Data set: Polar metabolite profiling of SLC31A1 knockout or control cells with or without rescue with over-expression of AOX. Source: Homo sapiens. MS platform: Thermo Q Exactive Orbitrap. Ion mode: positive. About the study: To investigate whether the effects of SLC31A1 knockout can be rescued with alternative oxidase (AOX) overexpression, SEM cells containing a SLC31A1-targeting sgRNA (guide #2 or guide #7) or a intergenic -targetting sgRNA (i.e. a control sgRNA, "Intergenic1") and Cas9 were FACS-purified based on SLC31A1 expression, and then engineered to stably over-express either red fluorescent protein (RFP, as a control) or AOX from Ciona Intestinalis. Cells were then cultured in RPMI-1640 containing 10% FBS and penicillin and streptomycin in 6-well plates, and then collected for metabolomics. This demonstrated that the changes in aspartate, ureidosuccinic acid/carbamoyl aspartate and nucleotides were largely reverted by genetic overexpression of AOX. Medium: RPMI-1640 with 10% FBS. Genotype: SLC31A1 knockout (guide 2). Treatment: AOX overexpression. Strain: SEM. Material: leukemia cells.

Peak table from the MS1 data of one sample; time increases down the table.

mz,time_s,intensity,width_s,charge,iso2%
160.060,1192,4.3e4,101,-,-
300.896,1192,4.1e4,39,-,-
460.821,1192,3.1e4,28,-,-
266.915,1192,2.5e4,36,-,-
239.139,1194,1.6e5,104,1,-
182.078,1194,1.1e5,67,-,-
362.897,1194,7.2e4,31,-,-
390.876,1194,7.1e4,22,1,18
293.005,1194,3.9e4,19,-,-
257.038,1194,3.2e4,31,-,-
293.989,1194,2.5e4,13,-,-
274.944,1194,2.3e4,22,-,-
130.086,1194,2.2e4,83,-,-
123.040,1195,1.3e5,73,1,16
239.027,1195,6.5e4,30,-,-
219.983,1195,4.7e4,31,-,-
422.864,1195,4.4e4,23,-,-
164.930,1195,4.2e4,47,-,-
400.855,1195,3.8e4,30,-,-
418.892,1195,3.7e4,16,-,-
340.915,1195,3.2e4,23,-,-
142.948,1195,2.9e4,25,-,-
394.846,1195,2.9e4,33,-,-
216.011,1195,2.8e4,19,-,-
298.993,1195,2.4e4,17,-,-
244.933,1195,2.4e4,20,-,-
211.097,1195,2.4e4,81,-,-
143.040,1197,2.8e5,67,-,-
161.050,1197,2.8e5,67,-,-
374.902,1197,1.8e5,19,1,10
296.925,1197,1.7e5,25,-,-
197.017,1197,1.5e5,36,-,-
179.061,1197,1.3e5,61,-,-
226.180,1197,1.1e5,113,-,-
315.970,1197,1.1e5,22,1,-
297.959,1197,9.4e4,20,-,-
198.001,1197,8.2e4,28,-,-
137.050,1197,7.6e4,59,-,-
119.040,1197,7.1e4,66,-,-
351.936,1197,7.0e4,17,-,-
237.993,1197,6.5e4,36,-,-
186.944,1197,6.3e4,49,-,-
166.064,1197,3.9e4,55,-,-
102.013,1197,3.6e4,47,-,-
256.984,1197,3.2e4,17,-,-
120.024,1197,3.0e4,75,-,-
202.922,1197,2.9e4,59,-,-
400.881,1197,2.5e4,22,-,-
188.176,1197,2.4e4,22,-,-
221.017,1198,7.7e4,38,-,-
274.994,1198,7.1e4,17,-,-
438.839,1198,6.0e4,25,1,-
375.936,1198,5.2e4,14,-,-
378.899,1198,3.7e4,13,-,-
215.028,1198,3.6e4,33,-,-
144.066,1198,3.3e4,86,-,-
444.846,1198,3.1e4,19,-,-
280.983,1198,2.8e4,22,-,-
165.068,1198,2.6e4,67,-,-
179.990,1198,2.5e4,44,-,-
